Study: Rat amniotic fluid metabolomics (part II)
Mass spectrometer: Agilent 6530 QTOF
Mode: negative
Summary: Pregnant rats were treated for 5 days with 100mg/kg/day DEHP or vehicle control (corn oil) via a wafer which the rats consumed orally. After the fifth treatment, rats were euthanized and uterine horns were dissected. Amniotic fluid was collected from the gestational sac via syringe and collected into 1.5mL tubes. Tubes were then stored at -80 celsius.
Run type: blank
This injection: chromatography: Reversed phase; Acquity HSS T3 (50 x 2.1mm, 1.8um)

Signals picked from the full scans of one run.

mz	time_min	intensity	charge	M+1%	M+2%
102.938	24.94	1.6e3	-	-	-
922.579	24.95	7.6e3	1	54	19
832.595	24.95	6.2e3	-	-	-
834.529	24.95	4.7e3	1	50	-
940.538	24.96	2.6e3	1	74	-
844.564	24.97	1.0e4	1	55	49
857.589	24.97	6.5e3	-	-	-
914.475	24.97	1.9e3	1	46	-
762.553	24.98	4.4e3	1	52	27
712.529	25.02	6.3e3	1	53	17
776.559	25.02	4.7e3	1	46	18
890.475	25.04	2.2e3	1	43	42
810.529	25.04	2.0e3	-	-	-
770.570	25.06	1.5e3	1	62	-
853.645	25.08	5.4e3	-	-	-
762.545	25.08	4.2e3	-	-	-
916.539	25.08	3.5e3	1	63	32
147.927	25.08	1.7e3	-	-	-
625.460	25.09	5.5e3	-	-	-
395.389	25.09	4.8e3	1	30	-
857.528	25.09	2.9e3	1	68	-
627.460	25.09	2.4e3	-	-	-
800.624	25.10	3.1e3	1	54	-
960.550	25.11	4.4e3	1	56	-
888.555	25.11	1.8e3	-	-	-
900.584	25.12	2.2e3	-	-	-
600.512	25.12	2.0e3	1	51	54
709.506	25.13	6.0e3	1	57	16
948.589	25.13	3.7e3	1	63	26
699.477	25.13	2.7e3	-	-	-
870.579	25.13	2.5e3	1	52	61
173.957	25.14	5.6e3	-	-	-
764.581	25.14	5.5e3	1	48	-
159.948	25.14	3.6e3	-	-	-
966.563	25.14	2.8e3	1	58	33
115.956	25.14	2.6e3	-	-	-
815.625	25.15	2.3e3	1	66	-
839.601	25.15	1.8e3	-	-	-
788.582	25.16	7.2e3	1	55	21
134.865	25.16	2.4e3	-	-	-
805.590	25.16	1.4e3	1	54	-
826.626	25.17	2.1e3	-	-	-
838.597	25.17	3.1e3	-	-	-
211.917	25.17	1.4e3	-	-	-
203.972	25.18	2.1e3	-	-	-
886.577	25.18	2.1e3	1	61	-
802.569	25.18	1.6e3	-	-	-
808.562	25.19	1.4e3	1	49	67
428.187	25.20	2.5e3	-	-	-
201.889	25.20	1.5e3	-	-	-
840.611	25.21	4.6e3	-	-	-
626.466	25.22	2.3e3	-	-	-
862.595	25.22	2.0e3	1	69	-
864.610	25.22	1.5e3	1	63	-
842.537	25.22	4.1e3	1	53	-
136.894	25.22	2.8e3	1	17	-
904.511	25.22	1.9e3	1	61	-
465.305	25.23	7.3e3	1	32	10
381.374	25.23	1.5e3	-	-	-
248.963	25.24	1.8e3	-	-	-
207.924	25.24	1.6e3	-	-	-
134.892	25.25	3.9e3	-	-	-
841.634	25.26	4.4e3	-	-	-
575.447	25.26	2.6e3	1	45	44
685.505	25.27	1.0e4	1	54	12
816.614	25.27	2.7e3	1	59	-
790.597	25.27	1.0e4	1	49	-
362.945	25.27	1.8e3	-	-	-
826.640	25.28	7.1e3	1	57	18
992.579	25.28	2.4e3	-	-	-
914.565	25.29	2.0e3	-	-	-
585.473	25.29	1.8e3	1	30	-
846.580	25.30	9.0e3	1	52	46
942.555	25.30	2.8e3	1	77	32
702.544	25.30	2.2e3	1	45	14
636.556	25.31	8.2e3	1	50	10
986.566	25.31	4.3e3	1	57	-
833.520	25.31	3.1e3	-	-	-
792.562	25.32	6.4e3	-	-	-
793.576	25.32	3.6e3	1	41	-
880.606	25.34	7.0e3	1	61	-
838.597	25.35	6.5e3	1	55	-
818.535	25.36	8.7e3	1	46	-
850.476	25.36	2.0e3	1	56	29
800.560	25.36	1.6e3	1	53	-
793.596	25.38	4.0e3	-	-	-
889.574	25.38	2.0e3	1	55	21
852.656	25.39	6.3e3	1	57	-
871.615	25.39	5.1e3	1	54	23
939.604	25.39	2.0e3	1	62	26
594.545	25.39	1.4e3	1	49	-
842.628	25.40	3.2e3	1	52	-
933.587	25.40	2.2e3	1	62	-
868.609	25.40	1.5e3	1	54	-
938.595	25.40	1.4e3	-	-	-
874.581	25.42	2.4e3	1	49	-
806.593	25.42	9.6e3	1	49	17
794.539	25.42	3.7e3	-	-	-
864.608	25.42	3.4e3	1	54	-
796.565	25.42	2.0e3	1	47	36
814.598	25.43	6.6e3	1	54	-
701.492	25.44	1.8e3	1	44	-
611.489	25.46	3.9e3	1	44	-
844.606	25.48	4.4e3	1	54	-
965.618	25.48	1.9e3	-	-	-
866.626	25.49	2.5e3	1	64	28
834.544	25.49	1.6e3	-	-	-
776.560	25.50	9.6e3	1	55	21
198.931	25.51	1.7e3	-	-	-
134.893	25.52	4.7e3	-	-	-
362.943	25.52	1.5e3	-	-	-
675.478	25.53	1.7e3	1	51	46
908.600	25.54	4.0e3	1	59	21
970.568	25.54	1.7e3	1	74	26
926.568	25.54	1.5e3	-	-	-
752.560	25.55	6.3e3	1	49	15
959.603	25.56	3.6e3	1	60	28
915.591	25.56	3.1e3	1	65	30
887.604	25.56	1.5e3	-	-	-
897.632	25.57	8.2e3	1	54	19
819.615	25.57	6.6e3	1	53	45
857.521	25.58	2.0e3	-	-	-
147.926	25.59	1.6e3	-	-	-
794.569	25.60	3.7e3	1	57	19
728.560	25.60	1.5e3	1	59	-
822.582	25.62	8.3e3	1	55	49
918.555	25.62	3.9e3	1	68	27
882.622	25.62	9.3e3	1	58	22
962.567	25.62	4.3e3	1	55	22
890.574	25.62	2.4e3	1	55	49
171.945	25.62	1.6e3	-	-	-
816.613	25.63	3.6e3	1	59	25
231.931	25.63	2.8e3	-	-	-
968.581	25.63	2.7e3	1	56	-
950.612	25.63	2.0e3	1	46	-
767.608	25.63	2.0e3	1	52	-
661.505	25.67	4.3e3	1	47	16
651.477	25.67	3.5e3	1	43	39
687.521	25.67	1.7e3	-	-	-
173.957	25.69	4.1e3	-	-	-
941.605	25.70	5.1e3	1	68	26
688.586	25.70	2.6e3	1	54	14
778.572	25.70	2.0e3	1	47	27
845.631	25.71	1.0e4	1	53	48
866.628	25.71	3.6e3	1	55	-
991.634	25.71	3.3e3	1	52	-
985.617	25.72	5.5e3	-	-	-
752.560	25.72	3.9e3	1	61	20
840.642	25.72	2.7e3	1	54	-
913.619	25.72	2.4e3	1	60	65
831.623	25.72	1.5e3	-	-	-
774.537	25.73	1.6e3	1	48	-
776.558	25.74	2.5e3	1	49	-
678.558	25.74	2.1e3	-	-	-
701.492	25.74	2.1e3	1	46	46
248.964	25.75	2.5e3	-	-	-
638.509	25.76	4.2e3	1	25	-
395.389	25.76	2.2e3	1	32	-
637.505	25.78	1.0e4	-	-	-
248.966	25.78	2.0e3	-	-	-
218.956	25.78	1.4e3	-	-	-
752.344	25.80	1.5e3	1	47	91
304.913	25.82	1.7e3	-	-	-
830.608	25.83	1.4e3	-	-	-
885.632	25.87	3.0e3	1	55	22
807.614	25.87	2.3e3	1	51	50
926.610	25.87	3.5e3	1	57	25
831.656	25.87	1.8e3	-	-	-
362.944	25.87	1.4e3	-	-	-
182.900	25.87	1.4e3	-	-	-
848.599	25.88	2.5e3	1	55	-
988.579	25.88	1.5e3	1	59	33
687.521	25.90	4.0e3	1	52	21
882.623	25.90	2.1e3	-	-	-
845.653	25.92	2.5e3	-	-	-
138.897	25.92	1.5e3	-	-	-
914.606	25.92	2.6e3	1	75	-
819.643	25.92	2.5e3	-	-	-
138.895	25.92	2.0e3	-	-	-
915.603	25.92	1.9e3	-	-	-
833.620	25.93	3.2e3	-	-	-
828.654	25.93	2.4e3	1	75	-
973.614	25.93	1.8e3	1	53	29
820.627	25.93	1.4e3	-	-	-
911.646	25.94	3.4e3	-	-	-
227.201	25.95	1.8e3	-	-	-
842.627	25.96	2.3e3	-	-	-
892.642	25.97	2.5e3	1	57	25
165.896	25.97	2.0e3	-	-	-
207.836	25.99	1.8e3	-	-	-
289.918	25.99	1.5e3	-	-	-
778.358	26.00	2.4e3	1	55	101
717.440	26.01	1.6e3	1	58	-
339.200	26.02	4.5e3	1	28	-
153.869	26.03	2.5e3	-	-	-
230.874	26.03	2.0e3	-	-	-
201.885	26.07	1.6e3	-	-	-
940.618	26.07	4.0e3	1	70	32
854.669	26.07	3.4e3	-	-	-
846.643	26.07	2.8e3	-	-	-
